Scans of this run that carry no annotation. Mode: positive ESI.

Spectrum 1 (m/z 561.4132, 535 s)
Mz 281.1720 Int 41
Mz 283.1889 Int 146
Mz 284.1943 Int 22
Mz 301.2090 Int 15
Mz 337.2358 Int 39
Mz 339.2527 Int 70
Mz 543.3929 Int 25
Mz 558.3857 Int 18
Mz 559.1313 Int 504
Mz 559.3981 Int 67
Mz 561.4136 Int 1000

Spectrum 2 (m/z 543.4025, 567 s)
Mz 80.9471 Int 21
Mz 107.0851 Int 22
Mz 263.1667 Int 23
Mz 321.2441 Int 68
Mz 541.3909 Int 96
Mz 541.5292 Int 22
Mz 543.4033 Int 1000

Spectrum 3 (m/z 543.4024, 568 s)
Mz 95.0878 Int 19
Mz 109.1002 Int 27
Mz 201.1612 Int 22
Mz 223.0947 Int 20
Mz 245.1440 Int 20
Mz 261.1439 Int 54
Mz 262.1519 Int 29
Mz 263.1595 Int 39
Mz 265.1738 Int 22
Mz 311.1429 Int 21
Mz 319.2249 Int 27
Mz 321.2415 Int 44
Mz 452.3990 Int 19
Mz 541.2807 Int 19
Mz 541.3842 Int 72
Mz 543.4021 Int 1000

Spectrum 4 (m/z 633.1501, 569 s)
Mz 149.0460 Int 18
Mz 167.0575 Int 9
Mz 223.0650 Int 48
Mz 224.0654 Int 18
Mz 225.0582 Int 28
Mz 227.0374 Int 9
Mz 266.9976 Int 17
Mz 267.9980 Int 12
Mz 268.9964 Int 15
Mz 281.0452 Int 10
Mz 282.0477 Int 10
Mz 285.0114 Int 25
Mz 286.0141 Int 19
Mz 287.0051 Int 34
Mz 288.0165 Int 9
Mz 299.0627 Int 40
Mz 300.0636 Int 9
Mz 301.0584 Int 36
Mz 303.0193 Int 15
Mz 343.0156 Int 10
Mz 355.0701 Int 58
Mz 356.0706 Int 51
Mz 357.0669 Int 109
Mz 358.0730 Int 39
Mz 359.0329 Int 21
Mz 359.0663 Int 19
Mz 360.0279 Int 20
Mz 361.0289 Int 24
Mz 362.0291 Int 9
Mz 371.1025 Int 18
Mz 372.0984 Int 10
Mz 373.1009 Int 22
Mz 431.0827 Int 11
Mz 631.4508 Int 15
Mz 631.4952 Int 9
Mz 633.1508 Int 1000

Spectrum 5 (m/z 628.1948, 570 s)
Mz 73.0475 Int 105
Mz 149.0451 Int 70
Mz 167.0545 Int 76
Mz 207.0327 Int 44
Mz 223.0630 Int 448
Mz 224.0651 Int 138
Mz 225.0437 Int 194
Mz 226.0453 Int 44
Mz 266.9993 Int 119
Mz 268.9853 Int 33
Mz 281.0520 Int 151
Mz 283.0463 Int 41
Mz 285.0107 Int 375
Mz 286.0083 Int 86
Mz 287.0115 Int 40
Mz 297.0823 Int 65
Mz 299.0610 Int 353
Mz 300.0628 Int 109
Mz 301.0609 Int 72
Mz 303.0213 Int 37
Mz 331.1070 Int 35
Mz 341.0189 Int 88
Mz 355.0705 Int 1000
Mz 356.0701 Int 322
Mz 357.0704 Int 105
Mz 358.0677 Int 53
Mz 359.0306 Int 222
Mz 360.0291 Int 62
Mz 361.0241 Int 46
Mz 371.1017 Int 264
Mz 372.1062 Int 62
Mz 373.0827 Int 77
Mz 429.0907 Int 103
Mz 591.3988 Int 31
Mz 625.0421 Int 46

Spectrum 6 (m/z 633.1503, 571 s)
Mz 132.9899 Int 19
Mz 223.0639 Int 40
Mz 225.0608 Int 56
Mz 226.0461 Int 34
Mz 267.0002 Int 22
Mz 283.0497 Int 29
Mz 285.0090 Int 26
Mz 287.0129 Int 46
Mz 299.0602 Int 55
Mz 300.0699 Int 20
Mz 301.0616 Int 48
Mz 335.1831 Int 21
Mz 344.0229 Int 20
Mz 355.0704 Int 39
Mz 356.0753 Int 39
Mz 357.0653 Int 79
Mz 358.0674 Int 30
Mz 359.0645 Int 30
Mz 361.0331 Int 26
Mz 373.1015 Int 28
Mz 431.0853 Int 28
Mz 595.4379 Int 23
Mz 631.4713 Int 19
Mz 633.1489 Int 1000

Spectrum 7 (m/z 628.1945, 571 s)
Mz 73.0487 Int 120
Mz 74.0466 Int 61
Mz 149.0442 Int 87
Mz 167.0548 Int 131
Mz 207.0320 Int 49
Mz 223.0636 Int 476
Mz 224.0659 Int 54
Mz 225.0430 Int 213
Mz 226.0432 Int 93
Mz 267.0017 Int 104
Mz 267.9998 Int 54
Mz 281.0527 Int 228
Mz 282.0522 Int 104
Mz 285.0103 Int 568
Mz 285.9844 Int 46
Mz 286.0144 Int 120
Mz 297.0811 Int 98
Mz 299.0610 Int 343
Mz 300.0609 Int 172
Mz 303.0195 Int 50
Mz 341.0189 Int 107
Mz 342.0174 Int 50
Mz 355.0698 Int 1000
Mz 356.0681 Int 248
Mz 357.0672 Int 279
Mz 359.0274 Int 188
Mz 360.0268 Int 132
Mz 361.0321 Int 55
Mz 371.1003 Int 189
Mz 372.1006 Int 74
Mz 373.0936 Int 65
Mz 429.0884 Int 107
Mz 445.1259 Int 49
Mz 569.3528 Int 54
Mz 589.3724 Int 50
Mz 625.0335 Int 114

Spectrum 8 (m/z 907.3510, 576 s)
Mz 886.3681 Int 9
Mz 887.3770 Int 10
Mz 907.3503 Int 1000

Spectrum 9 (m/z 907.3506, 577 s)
Mz 119.0873 Int 6
Mz 515.1976 Int 20
Mz 886.3865 Int 11
Mz 887.3719 Int 7
Mz 907.3499 Int 1000

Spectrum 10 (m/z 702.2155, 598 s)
Mz 73.0458 Int 38
Mz 149.0443 Int 124
Mz 167.0552 Int 52
Mz 207.0283 Int 35
Mz 223.0636 Int 335
Mz 224.0648 Int 76
Mz 225.0446 Int 180
Mz 226.0452 Int 34
Mz 266.9974 Int 119
Mz 281.0525 Int 160
Mz 285.0111 Int 211
Mz 286.0103 Int 68
Mz 287.0076 Int 41
Mz 297.0815 Int 113
Mz 298.0807 Int 60
Mz 299.0618 Int 528
Mz 300.0621 Int 127
Mz 341.0168 Int 209
Mz 342.0194 Int 56
Mz 343.0176 Int 43
Mz 355.0703 Int 1000
Mz 356.0698 Int 392
Mz 357.0677 Int 203
Mz 358.0763 Int 32
Mz 359.0294 Int 364
Mz 360.0328 Int 91
Mz 361.0257 Int 78
Mz 371.1002 Int 274
Mz 372.1033 Int 70
Mz 373.0891 Int 62
Mz 429.0889 Int 201
Mz 430.0917 Int 83
Mz 431.0826 Int 62
Mz 445.1170 Int 74
Mz 446.1194 Int 36

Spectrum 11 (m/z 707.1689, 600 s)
Mz 73.0467 Int 14
Mz 82.9437 Int 7
Mz 147.0692 Int 7
Mz 149.0420 Int 14
Mz 167.0574 Int 21
Mz 184.8893 Int 15
Mz 223.0633 Int 34
Mz 224.0654 Int 29
Mz 225.0564 Int 24
Mz 268.9950 Int 8
Mz 281.0526 Int 40
Mz 285.0096 Int 23
Mz 286.0094 Int 21
Mz 287.0101 Int 20
Mz 299.0612 Int 50
Mz 300.0600 Int 32
Mz 301.0563 Int 23
Mz 341.0258 Int 12
Mz 343.0130 Int 14
Mz 343.9942 Int 8
Mz 355.0695 Int 65
Mz 356.0700 Int 45
Mz 357.0678 Int 98
Mz 358.0673 Int 19
Mz 359.0298 Int 30
Mz 359.0694 Int 11
Mz 360.0302 Int 27
Mz 361.0280 Int 35
Mz 362.0262 Int 10
Mz 371.1005 Int 15
Mz 372.1010 Int 20
Mz 373.0985 Int 30
Mz 430.0843 Int 10
Mz 431.0897 Int 25
Mz 432.0847 Int 14
Mz 707.1691 Int 1000

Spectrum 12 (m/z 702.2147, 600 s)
Mz 73.0472 Int 61
Mz 91.0589 Int 49
Mz 149.0447 Int 129
Mz 167.0564 Int 70
Mz 195.0960 Int 31
Mz 223.0636 Int 456
Mz 224.0638 Int 103
Mz 225.0425 Int 150
Mz 239.0944 Int 55
Mz 267.0027 Int 90
Mz 281.0502 Int 167
Mz 285.0105 Int 327
Mz 286.0118 Int 91
Mz 297.0799 Int 122
Mz 299.0617 Int 452
Mz 300.0632 Int 106
Mz 301.0576 Int 36
Mz 303.0180 Int 44
Mz 341.0175 Int 190
Mz 342.0128 Int 49
Mz 343.0186 Int 41
Mz 355.0703 Int 1000
Mz 356.0714 Int 325
Mz 357.0684 Int 173
Mz 359.0296 Int 424
Mz 360.0269 Int 147
Mz 361.0240 Int 79
Mz 371.0984 Int 250
Mz 372.1016 Int 67
Mz 373.0801 Int 50
Mz 373.1056 Int 65
Mz 415.0329 Int 30
Mz 429.0865 Int 297
Mz 430.0914 Int 101
Mz 431.0924 Int 57
Mz 445.1226 Int 62

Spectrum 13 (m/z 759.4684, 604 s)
Mz 80.9488 Int 93
Mz 163.0017 Int 41
Mz 177.0883 Int 38
Mz 193.1201 Int 63
Mz 207.1014 Int 48
Mz 284.8157 Int 60
Mz 299.1999 Int 369
Mz 300.2069 Int 68
Mz 301.2131 Int 93
Mz 327.1959 Int 1000
Mz 328.1994 Int 368
Mz 485.2163 Int 52
Mz 593.4748 Int 49

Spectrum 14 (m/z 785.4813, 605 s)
Mz 135.0833 Int 43
Mz 190.8988 Int 33
Mz 193.1198 Int 109
Mz 207.0961 Int 43
Mz 217.1244 Int 41
Mz 258.1584 Int 32
Mz 271.1315 Int 33
Mz 284.8157 Int 90
Mz 299.1987 Int 386
Mz 300.2057 Int 80
Mz 301.2139 Int 52
Mz 327.1977 Int 1000
Mz 328.1974 Int 321
Mz 329.2047 Int 48
Mz 339.2490 Int 50
Mz 342.7722 Int 42
Mz 346.2089 Int 42
Mz 347.2231 Int 36
Mz 439.2184 Int 45
Mz 485.2087 Int 39
Mz 503.2212 Int 49
Mz 619.4953 Int 112
Mz 620.4956 Int 50
Mz 782.4573 Int 69
Mz 783.4598 Int 54

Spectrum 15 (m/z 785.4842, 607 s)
Mz 190.9023 Int 71
Mz 193.1223 Int 92
Mz 207.1004 Int 43
Mz 265.2566 Int 83
Mz 284.8148 Int 157
Mz 299.2003 Int 324
Mz 300.2014 Int 97
Mz 301.2185 Int 154
Mz 302.2083 Int 55
Mz 325.1812 Int 113
Mz 327.1950 Int 1000
Mz 328.2020 Int 247
Mz 329.2096 Int 165
Mz 339.2490 Int 104
Mz 342.7787 Int 46
Mz 347.2160 Int 63
Mz 357.2029 Int 45
Mz 485.2183 Int 60
Mz 487.2245 Int 51
Mz 619.4906 Int 83
Mz 620.4952 Int 43
Mz 767.4684 Int 61
Mz 782.4525 Int 53

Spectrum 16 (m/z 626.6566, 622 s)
Mz 190.8993 Int 56
Mz 223.0626 Int 46
Mz 284.8135 Int 30
Mz 331.9537 Int 38
Mz 342.7784 Int 32
Mz 355.0756 Int 49
Mz 394.9684 Int 31
Mz 415.9667 Int 34
Mz 416.9758 Int 36
Mz 457.9840 Int 41
Mz 458.9874 Int 33
Mz 478.0040 Int 50
Mz 478.9957 Int 46
Mz 540.0123 Int 44
Mz 541.0087 Int 123
Mz 542.0121 Int 93
Mz 558.0177 Int 41
Mz 559.0143 Int 39
Mz 560.0180 Int 41
Mz 622.0332 Int 60
Mz 622.9395 Int 36
Mz 623.0308 Int 942
Mz 624.0340 Int 1000
Mz 625.0331 Int 103

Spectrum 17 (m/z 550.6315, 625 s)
Mz 142.9380 Int 664
Mz 550.6265 Int 1000

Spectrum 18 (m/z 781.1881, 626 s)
Mz 73.0457 Int 29
Mz 223.0631 Int 62
Mz 224.0629 Int 45
Mz 225.0415 Int 30
Mz 227.0455 Int 15
Mz 239.1001 Int 16
Mz 266.9992 Int 25
Mz 281.0528 Int 29
Mz 282.0514 Int 16
Mz 283.0454 Int 18
Mz 284.8122 Int 21
Mz 285.0122 Int 51
Mz 286.0124 Int 19
Mz 287.0121 Int 20
Mz 298.0786 Int 14
Mz 299.0641 Int 80
Mz 300.0628 Int 52
Mz 301.0579 Int 33
Mz 341.0175 Int 18
Mz 343.0123 Int 15
Mz 355.0696 Int 198
Mz 356.0696 Int 99
Mz 357.0682 Int 124
Mz 358.0651 Int 59
Mz 359.0256 Int 42
Mz 359.0685 Int 20
Mz 360.0297 Int 55
Mz 361.0282 Int 38
Mz 362.0236 Int 17
Mz 371.0983 Int 38
Mz 372.1039 Int 34
Mz 373.1004 Int 44
Mz 429.0844 Int 21
Mz 430.0913 Int 25
Mz 431.0845 Int 48
Mz 781.1877 Int 1000

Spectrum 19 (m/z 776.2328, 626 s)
Mz 147.0639 Int 40
Mz 149.0434 Int 71
Mz 167.0567 Int 51
Mz 223.0634 Int 335
Mz 224.0612 Int 41
Mz 225.0457 Int 90
Mz 266.9986 Int 36
Mz 267.9982 Int 33
Mz 281.0517 Int 144
Mz 285.0100 Int 224
Mz 286.0109 Int 67
Mz 287.0083 Int 57
Mz 297.0835 Int 87
Mz 299.0628 Int 430
Mz 300.0646 Int 104
Mz 301.0552 Int 79
Mz 341.0179 Int 152
Mz 342.0194 Int 43
Mz 355.0702 Int 1000
Mz 356.0709 Int 328
Mz 357.0690 Int 197
Mz 358.0749 Int 40
Mz 359.0306 Int 375
Mz 360.0271 Int 130
Mz 361.0277 Int 81
Mz 371.1016 Int 330
Mz 372.1026 Int 114
Mz 373.0933 Int 72
Mz 374.0891 Int 47
Mz 415.0406 Int 51
Mz 429.0876 Int 238
Mz 430.0893 Int 121
Mz 431.0869 Int 85
Mz 445.1193 Int 100
Mz 503.1076 Int 63

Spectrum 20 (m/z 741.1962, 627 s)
Mz 73.0464 Int 79
Mz 147.0657 Int 169
Mz 149.0448 Int 361
Mz 164.9203 Int 200
Mz 167.0563 Int 317
Mz 168.0543 Int 70
Mz 207.0334 Int 51
Mz 221.0859 Int 176
Mz 222.0865 Int 56
Mz 223.0630 Int 62
Mz 225.0427 Int 241
Mz 226.0419 Int 79
Mz 239.0951 Int 288
Mz 240.0942 Int 67
Mz 281.0508 Int 383
Mz 282.0533 Int 100
Mz 283.0536 Int 58
Mz 285.0114 Int 124
Mz 299.0623 Int 1000
Mz 300.0615 Int 268
Mz 301.0574 Int 102
Mz 326.9676 Int 56
Mz 341.0174 Int 194
Mz 343.0057 Int 55
Mz 344.9722 Int 126
Mz 346.9741 Int 53
Mz 355.0682 Int 286
Mz 359.0280 Int 490
Mz 360.0282 Int 187
Mz 361.0243 Int 117
Mz 415.0381 Int 185
Mz 416.0320 Int 91
Mz 417.0309 Int 59
Mz 429.0910 Int 101
Mz 430.0913 Int 79
Mz 503.1147 Int 75

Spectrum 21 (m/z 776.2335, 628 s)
Mz 142.9349 Int 35
Mz 149.0459 Int 88
Mz 167.0553 Int 73
Mz 221.0816 Int 31
Mz 223.0636 Int 279
Mz 224.0649 Int 67
Mz 225.0510 Int 77
Mz 266.9999 Int 108
Mz 268.9829 Int 45
Mz 281.0511 Int 105
Mz 282.0515 Int 58
Mz 285.0091 Int 160
Mz 286.0091 Int 118
Mz 297.0833 Int 95
Mz 299.0632 Int 303
Mz 300.0616 Int 129
Mz 301.0602 Int 58
Mz 341.0175 Int 129
Mz 355.0114 Int 33
Mz 355.0709 Int 1000
Mz 356.0712 Int 316
Mz 357.0690 Int 189
Mz 359.0280 Int 293
Mz 360.0290 Int 104
Mz 361.0224 Int 48
Mz 371.0995 Int 341
Mz 372.0993 Int 68
Mz 373.0903 Int 74
Mz 415.0354 Int 105
Mz 429.0907 Int 189
Mz 430.0894 Int 89
Mz 431.0889 Int 70
Mz 445.1163 Int 61

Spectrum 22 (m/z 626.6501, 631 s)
Mz 164.9186 Int 75
Mz 190.8996 Int 32
Mz 354.9529 Int 34
Mz 355.0705 Int 65
Mz 393.9665 Int 34
Mz 455.9808 Int 43
Mz 478.9930 Int 46
Mz 539.9998 Int 45
Mz 541.0101 Int 100
Mz 542.0067 Int 92
Mz 559.0262 Int 43
Mz 622.0294 Int 62
Mz 623.0329 Int 661
Mz 624.0344 Int 1000
Mz 625.0297 Int 94

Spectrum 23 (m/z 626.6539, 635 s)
Mz 124.0862 Int 39
Mz 125.9904 Int 39
Mz 190.8996 Int 59
Mz 289.9438 Int 33
Mz 299.0658 Int 30
Mz 343.2263 Int 47
Mz 355.0674 Int 82
Mz 393.9742 Int 47
Mz 394.9699 Int 38
Mz 414.9750 Int 36
Mz 455.9894 Int 42
Mz 477.0008 Int 48
Mz 477.9944 Int 36
Mz 478.9897 Int 45
Mz 479.9909 Int 42
Mz 540.0032 Int 54
Mz 541.0097 Int 175
Mz 542.0123 Int 113
Mz 559.0204 Int 39
Mz 622.0308 Int 84
Mz 623.0334 Int 1000
Mz 624.0345 Int 932
Mz 625.0389 Int 113

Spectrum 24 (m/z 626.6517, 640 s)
Mz 223.0661 Int 60
Mz 281.0475 Int 32
Mz 292.9466 Int 33
Mz 355.0699 Int 74
Mz 456.9896 Int 48
Mz 457.9998 Int 30
Mz 475.9971 Int 35
Mz 477.9971 Int 38
Mz 480.0044 Int 33
Mz 540.0037 Int 40
Mz 541.0104 Int 130
Mz 542.0151 Int 73
Mz 559.0194 Int 60
Mz 560.0248 Int 65
Mz 622.0211 Int 61
Mz 623.0360 Int 1000
Mz 624.0338 Int 847
Mz 625.0421 Int 120

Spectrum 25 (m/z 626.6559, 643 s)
Mz 190.9007 Int 56
Mz 269.9411 Int 40
Mz 331.9529 Int 35
Mz 351.9518 Int 30
Mz 355.0693 Int 59
Mz 356.0687 Int 32
Mz 371.1082 Int 33
Mz 393.9749 Int 54
Mz 394.9668 Int 41
Mz 414.9681 Int 31
Mz 457.0044 Int 32
Mz 477.9880 Int 48
Mz 478.9938 Int 57
Mz 479.9916 Int 45
Mz 540.0153 Int 45
Mz 541.0055 Int 136
Mz 542.0109 Int 151
Mz 558.0145 Int 36
Mz 559.0275 Int 45
Mz 560.0222 Int 56
Mz 622.0264 Int 54
Mz 623.0308 Int 904
Mz 624.0339 Int 1000
Mz 625.0330 Int 123

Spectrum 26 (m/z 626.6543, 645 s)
Mz 154.0816 Int 33
Mz 190.9021 Int 95
Mz 206.9704 Int 31
Mz 223.0637 Int 91
Mz 225.0683 Int 31
Mz 287.9465 Int 35
Mz 290.9369 Int 39
Mz 299.0614 Int 46
Mz 325.1485 Int 31
Mz 355.0685 Int 103
Mz 356.0728 Int 33
Mz 395.9706 Int 44
Mz 415.9765 Int 47
Mz 475.9948 Int 57
Mz 476.9929 Int 59
Mz 477.9793 Int 39
Mz 478.9825 Int 40
Mz 540.0040 Int 79
Mz 540.9990 Int 98
Mz 542.0176 Int 131
Mz 559.0247 Int 45
Mz 622.0261 Int 60
Mz 623.0314 Int 1000
Mz 624.0356 Int 806
Mz 625.0459 Int 83

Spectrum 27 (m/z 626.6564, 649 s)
Mz 190.9025 Int 108
Mz 225.0422 Int 36
Mz 248.9835 Int 33
Mz 269.9359 Int 46
Mz 299.0624 Int 63
Mz 309.1687 Int 39
Mz 331.9431 Int 33
Mz 355.0690 Int 143
Mz 356.0731 Int 34
Mz 393.9760 Int 33
Mz 394.9754 Int 50
Mz 395.9697 Int 36
Mz 413.9763 Int 48
Mz 455.9833 Int 44
Mz 456.9974 Int 34
Mz 457.9901 Int 39
Mz 475.9909 Int 36
Mz 476.9911 Int 60
Mz 478.9890 Int 103
Mz 479.9911 Int 34
Mz 540.0059 Int 42
Mz 541.0147 Int 141
Mz 542.0145 Int 128
Mz 559.0140 Int 62
Mz 560.0251 Int 53
Mz 622.0235 Int 92
Mz 623.0323 Int 952
Mz 623.9250 Int 36
Mz 624.0353 Int 1000
Mz 625.0380 Int 168

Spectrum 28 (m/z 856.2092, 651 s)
Mz 73.0473 Int 83
Mz 223.0648 Int 182
Mz 224.0646 Int 65
Mz 225.0625 Int 86
Mz 281.0536 Int 106
Mz 282.0474 Int 62
Mz 283.0441 Int 49
Mz 285.0091 Int 140
Mz 286.0081 Int 86
Mz 287.0079 Int 76
Mz 299.0630 Int 193
Mz 300.0635 Int 65
Mz 301.0590 Int 124
Mz 341.0146 Int 60
Mz 343.0168 Int 50
Mz 355.0709 Int 504
Mz 356.0710 Int 466
Mz 357.0682 Int 613
Mz 358.0646 Int 203
Mz 359.0287 Int 195
Mz 359.0634 Int 122
Mz 360.0285 Int 120
Mz 361.0249 Int 133
Mz 362.0292 Int 52
Mz 371.0991 Int 166
Mz 372.1008 Int 149
Mz 373.1000 Int 175
Mz 374.1001 Int 96
Mz 375.0988 Int 56
Mz 429.0905 Int 79
Mz 430.0856 Int 68
Mz 431.0854 Int 160
Mz 432.0803 Int 76
Mz 433.0834 Int 47
Mz 447.1195 Int 83
Mz 856.2045 Int 1000

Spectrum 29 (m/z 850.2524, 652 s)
Mz 73.0471 Int 34
Mz 149.0442 Int 63
Mz 167.0555 Int 68
Mz 223.0639 Int 212
Mz 224.0638 Int 44
Mz 225.0430 Int 65
Mz 239.0941 Int 33
Mz 267.0003 Int 63
Mz 281.0509 Int 120
Mz 282.0522 Int 37
Mz 285.0104 Int 180
Mz 286.0115 Int 34
Mz 287.0089 Int 36
Mz 297.0819 Int 88
Mz 299.0619 Int 338
Mz 300.0637 Int 74
Mz 301.0582 Int 36
Mz 341.0188 Int 111
Mz 342.0190 Int 40
Mz 355.0697 Int 1000
Mz 356.0712 Int 345
Mz 357.0681 Int 183
Mz 358.0670 Int 38
Mz 359.0284 Int 295
Mz 360.0281 Int 97
Mz 361.0273 Int 68
Mz 371.1003 Int 435
Mz 372.1024 Int 120
Mz 373.0963 Int 72
Mz 415.0373 Int 63
Mz 429.0891 Int 222
Mz 430.0888 Int 83
Mz 431.0834 Int 69
Mz 445.1197 Int 97
Mz 446.1205 Int 39

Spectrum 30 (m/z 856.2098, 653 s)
Mz 73.0475 Int 67
Mz 167.0552 Int 56
Mz 223.0634 Int 96
Mz 224.0638 Int 89
Mz 225.0529 Int 72
Mz 226.0415 Int 53
Mz 268.9956 Int 66
Mz 285.0122 Int 185
Mz 286.0110 Int 75
Mz 287.0071 Int 110
Mz 288.0079 Int 52
Mz 297.0840 Int 55
Mz 299.0651 Int 168
Mz 300.0640 Int 119
Mz 301.0591 Int 170
Mz 341.0130 Int 79
Mz 343.0143 Int 62
Mz 355.0691 Int 433
Mz 356.0711 Int 478
Mz 357.0683 Int 576
Mz 358.0682 Int 220
Mz 359.0281 Int 115
Mz 359.0641 Int 119
Mz 360.0227 Int 67
Mz 361.0255 Int 131
Mz 371.1020 Int 153
Mz 372.1013 Int 152
Mz 373.0992 Int 158
Mz 374.1078 Int 67
Mz 429.0884 Int 68
Mz 430.0861 Int 61
Mz 431.0860 Int 135
Mz 432.0882 Int 127
Mz 447.1160 Int 63
Mz 448.1152 Int 52
Mz 856.2087 Int 1000

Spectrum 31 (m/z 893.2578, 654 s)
Mz 149.0422 Int 64
Mz 150.0468 Int 43
Mz 190.9043 Int 79
Mz 221.0832 Int 52
Mz 223.0611 Int 55
Mz 239.0972 Int 68
Mz 281.0509 Int 124
Mz 285.0128 Int 97
Mz 297.0809 Int 71
Mz 299.0602 Int 245
Mz 300.0558 Int 43
Mz 343.1659 Int 46
Mz 355.0684 Int 1000
Mz 356.0715 Int 192
Mz 357.0662 Int 91
Mz 359.0307 Int 153
Mz 360.0258 Int 76
Mz 371.1020 Int 219
Mz 372.0951 Int 61
Mz 429.0891 Int 219
Mz 430.0873 Int 125
Mz 430.7711 Int 48
Mz 431.0958 Int 47
Mz 445.1195 Int 76
Mz 447.1145 Int 43
Mz 503.1034 Int 58

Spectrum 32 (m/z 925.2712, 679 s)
Mz 149.0451 Int 53
Mz 167.0567 Int 55
Mz 223.0636 Int 178
Mz 224.0665 Int 42
Mz 225.0413 Int 71
Mz 239.0929 Int 39
Mz 267.0024 Int 48
Mz 281.0511 Int 109
Mz 282.0484 Int 35
Mz 285.0092 Int 105
Mz 286.0129 Int 35
Mz 297.0830 Int 83
Mz 299.0621 Int 285
Mz 300.0637 Int 75
Mz 301.0581 Int 48
Mz 341.0182 Int 118
Mz 342.0190 Int 48
Mz 343.0135 Int 31
Mz 355.0699 Int 1000
Mz 356.0718 Int 358
Mz 357.0677 Int 241
Mz 358.0695 Int 52
Mz 359.0289 Int 273
Mz 360.0294 Int 117
Mz 361.0257 Int 79
Mz 371.1024 Int 395
Mz 372.1021 Int 152
Mz 373.0915 Int 103
Mz 415.0376 Int 49
Mz 429.0889 Int 311
Mz 430.0913 Int 143
Mz 431.0873 Int 117
Mz 445.1190 Int 137
Mz 446.1200 Int 73
Mz 447.1166 Int 40
Mz 503.1095 Int 31

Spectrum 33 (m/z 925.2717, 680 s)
Mz 147.0654 Int 38
Mz 149.0444 Int 49
Mz 167.0555 Int 47
Mz 223.0636 Int 184
Mz 224.0656 Int 39
Mz 225.0423 Int 67
Mz 239.0943 Int 69
Mz 266.9991 Int 48
Mz 281.0512 Int 124
Mz 282.0521 Int 36
Mz 285.0098 Int 167
Mz 286.0116 Int 44
Mz 297.0836 Int 109
Mz 298.0825 Int 37
Mz 299.0623 Int 304
Mz 300.0624 Int 101
Mz 301.0589 Int 36
Mz 341.0176 Int 107
Mz 342.0161 Int 37
Mz 355.0699 Int 1000
Mz 356.0710 Int 366
Mz 357.0674 Int 196
Mz 358.0685 Int 56
Mz 359.0282 Int 389
Mz 360.0277 Int 75
Mz 361.0261 Int 68
Mz 371.1015 Int 422
Mz 372.1011 Int 149
Mz 373.0966 Int 114
Mz 415.0367 Int 56
Mz 429.0887 Int 326
Mz 430.0905 Int 145
Mz 431.0874 Int 83
Mz 445.1186 Int 112
Mz 446.1176 Int 59
Mz 447.1158 Int 46

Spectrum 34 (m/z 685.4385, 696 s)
Mz 683.4382 Int 41
Mz 685.4350 Int 1000

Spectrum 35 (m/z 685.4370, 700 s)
Mz 685.4366 Int 1000

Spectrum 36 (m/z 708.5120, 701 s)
Mz 191.0303 Int 32
Mz 439.2057 Int 214
Mz 440.2105 Int 39
Mz 495.2659 Int 740
Mz 496.2727 Int 296
Mz 497.2719 Int 44
Mz 551.3294 Int 1000
Mz 552.3365 Int 281
Mz 553.3372 Int 83
Mz 607.3939 Int 993
Mz 608.3926 Int 300
Mz 609.4015 Int 97
Mz 663.4548 Int 813
Mz 664.4588 Int 293
Mz 665.4625 Int 94
Mz 706.4735 Int 42
Mz 708.5159 Int 34

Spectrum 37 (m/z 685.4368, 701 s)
Mz 685.4365 Int 1000

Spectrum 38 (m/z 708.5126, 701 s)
Mz 439.2047 Int 125
Mz 440.2088 Int 60
Mz 495.2666 Int 595
Mz 496.2688 Int 176
Mz 551.3292 Int 1000
Mz 552.3314 Int 375
Mz 553.3336 Int 45
Mz 607.3911 Int 785
Mz 608.3924 Int 254
Mz 609.4008 Int 81
Mz 663.4565 Int 695
Mz 664.4565 Int 342
Mz 665.4587 Int 119

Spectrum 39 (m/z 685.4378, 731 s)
Mz 148.9837 Int 43
Mz 184.9790 Int 44
Mz 206.8902 Int 70
Mz 209.0794 Int 45
Mz 216.9227 Int 82
Mz 226.9483 Int 43
Mz 429.0900 Int 60
Mz 683.6133 Int 46
Mz 685.4377 Int 1000

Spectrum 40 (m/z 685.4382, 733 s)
Mz 80.9477 Int 75
Mz 90.9780 Int 49
Mz 137.0567 Int 56
Mz 158.9689 Int 48
Mz 162.0140 Int 46
Mz 176.0661 Int 63
Mz 181.0822 Int 47
Mz 205.0455 Int 52
Mz 209.0778 Int 63
Mz 216.9238 Int 109
Mz 226.9518 Int 51
Mz 237.1107 Int 63
Mz 252.9638 Int 57
Mz 550.9833 Int 59
Mz 683.4532 Int 62
Mz 685.4380 Int 1000

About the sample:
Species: Homo sapiens
Mass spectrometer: maXis
Study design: Plasma from people with and without HIV, with and without major depressive disorder (MDD), was analysed to test a low-biomass protocol. Groups cross HIV status, AIDS status and MDD history, with extraction blanks run on two plates.
This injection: clinical group: HIV+, Current MDD; material: blood plasma; mdd onset: After HIV
Project: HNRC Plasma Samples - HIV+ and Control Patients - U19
